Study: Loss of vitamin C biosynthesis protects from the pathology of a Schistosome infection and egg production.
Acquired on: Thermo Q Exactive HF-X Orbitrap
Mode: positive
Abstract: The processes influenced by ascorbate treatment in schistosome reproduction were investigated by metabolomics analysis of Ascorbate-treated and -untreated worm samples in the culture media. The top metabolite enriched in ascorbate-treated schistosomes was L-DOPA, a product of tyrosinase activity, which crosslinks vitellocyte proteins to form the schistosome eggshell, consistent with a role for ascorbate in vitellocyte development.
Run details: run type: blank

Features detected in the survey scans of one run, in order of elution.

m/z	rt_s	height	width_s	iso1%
412.887	845	4.2e4	8	-
470.850	845	3.6e4	15	-
445.118	846	1.4e6	74	28
222.000	846	6.9e5	125	-
429.087	846	4.9e5	213	-
375.936	846	2.8e5	120	-
452.879	846	2.5e5	114	-
275.977	846	2.3e5	73	-
351.936	846	2.0e5	27	12
390.876	846	1.9e5	74	-
221.084	846	1.5e5	38	-
317.933	846	8.4e4	27	-
274.993	846	7.6e4	13	-
216.011	846	5.2e4	23	-
418.892	846	5.0e4	14	-
178.986	846	4.8e4	23	-
211.107	846	4.7e4	46	-
182.190	846	4.2e4	56	-
392.873	846	4.0e4	29	-
271.226	846	3.8e4	8	-
171.149	848	1.4e6	30	-
374.902	848	2.6e5	124	18
239.094	848	1.6e5	74	-
299.977	848	1.4e5	120	-
372.100	848	1.2e5	73	-
339.970	848	1.0e5	32	-
403.179	848	8.9e4	37	-
388.127	848	7.5e4	29	-
197.016	848	7.0e4	29	-
358.960	848	4.3e4	8	-
377.933	848	4.3e4	31	-
432.085	848	4.1e4	8	-
136.061	849	9.4e5	24	-
110.071	849	4.5e5	32	-
257.967	849	8.6e4	72	-
152.070	849	5.7e4	29	-
370.981	849	5.5e4	110	-
139.050	849	4.6e4	24	-
150.026	849	4.3e4	14	-
204.086	849	4.3e4	10	-
233.967	849	4.0e4	32	-
562.841	849	4.0e4	6	-
184.920	849	3.9e4	8	-
127.050	850	6.8e4	20	-
242.174	850	4.2e4	37	-
250.177	850	4.1e4	10	-
240.094	850	4.1e4	9	-
536.859	850	4.0e4	58	-
122.084	851	9.4e4	13	-
250.037	851	5.5e4	56	-
186.038	851	5.3e4	7	-
606.367	851	4.9e4	26	-
220.966	851	4.4e4	13	-
503.375	851	4.0e4	17	-
405.198	852	1.1e5	71	-
94.045	852	5.3e4	10	-
92.070	852	4.7e4	31	-
116.107	852	4.4e4	10	-
168.123	852	3.8e4	20	-
124.087	853	1.4e5	9	-
552.833	853	4.9e4	70	-
133.097	853	4.7e4	20	-
562.341	853	4.2e4	17	-
94.065	853	4.0e4	24	-
186.076	853	3.9e4	21	-
194.997	853	3.9e4	22	-
706.769	853	3.8e4	17	-
223.063	854	3.4e5	176	-
385.152	854	2.0e5	71	-
420.317	854	7.4e4	26	-
225.413	854	7.0e4	23	-
141.065	854	6.2e4	10	-
554.814	854	5.6e4	5	-
328.160	854	5.1e4	20	-
453.879	854	4.9e4	23	-
316.949	854	4.9e4	13	-
391.876	854	4.0e4	17	-
174.112	854	3.6e4	22	-
195.122	856	7.9e4	20	-
276.961	856	4.7e4	73	-
206.128	856	3.8e4	17	-
556.853	856	3.8e4	24	-
189.073	857	8.0e4	13	-
194.102	857	4.2e4	29	-
230.247	857	3.9e4	16	-
124.087	858	1.8e5	14	-
212.101	858	1.4e5	24	-
100.075	858	1.2e5	20	-
314.917	858	1.0e5	44	-
118.065	858	7.9e4	8	-
421.172	858	7.4e4	55	-
263.027	858	5.5e4	17	-
298.994	858	5.0e4	29	-
186.029	858	4.2e4	7	-
117.066	858	4.1e4	21	-
168.068	858	3.6e4	34	-
144.023	859	2.4e5	72	-
74.060	859	2.0e5	8	-
239.027	859	1.0e5	44	-
160.096	859	4.5e4	12	-
252.048	859	4.1e4	14	-
334.960	860	9.1e4	23	-
311.944	860	8.1e4	27	-
161.092	860	4.2e4	12	-
518.314	860	4.0e4	10	-
772.270	860	3.8e4	14	-
402.178	861	3.3e5	74	-
431.084	861	1.2e5	17	-
258.021	861	7.5e4	35	-
170.096	861	5.7e4	35	-
153.065	861	5.7e4	19	-
354.284	861	4.8e4	20	-
484.827	861	4.5e4	28	-
119.126	861	4.0e4	36	-
98.071	861	3.9e4	22	-
358.960	861	3.6e4	13	-
264.011	863	2.2e5	79	-
221.016	863	1.1e5	95	-
114.073	863	1.1e5	10	-
367.910	863	8.8e4	28	-
393.947	863	8.2e4	8	-
118.064	863	5.8e4	7	-
357.066	863	4.9e4	8	-
156.990	863	4.2e4	28	-
223.000	863	3.5e4	13	-
144.928	864	5.9e4	13	-
540.328	864	4.7e4	38	-
118.089	865	9.4e4	21	-
122.085	865	5.6e4	10	-
346.981	866	1.1e5	36	-
212.102	866	9.0e4	14	-
434.866	866	4.7e4	43	-
212.105	866	4.3e4	21	-
313.113	866	4.1e4	17	-
188.091	866	4.0e4	10	-
150.026	866	3.6e4	8	-
187.037	867	2.0e5	83	-
299.060	867	7.5e4	12	-
239.105	867	5.9e4	14	-
386.153	867	5.5e4	8	-
76.076	867	5.1e4	7	-
241.154	867	4.7e4	31	-
545.997	867	4.4e4	35	-
388.253	867	4.3e4	51	-
96.922	867	4.1e4	15	-
300.471	867	4.1e4	20	-
503.376	867	3.8e4	12	-
204.044	868	1.0e6	96	-
464.142	868	2.9e5	153	-
298.943	868	2.8e5	104	-
447.115	868	2.4e5	73	-
203.060	868	2.3e5	75	-
468.853	868	1.8e5	74	-
225.042	868	1.3e5	14	-
359.027	868	8.8e4	29	-
145.008	868	5.9e4	8	-
100.039	868	4.8e4	56	-
178.035	868	4.7e4	8	-
170.117	868	4.1e4	21	-
162.034	870	5.2e5	63	-
157.170	870	1.5e5	8	-
166.051	870	6.7e4	45	-
265.007	870	5.2e4	5	-
140.106	870	4.6e4	9	-
245.071	870	4.1e4	10	-
185.987	870	3.7e4	81	-
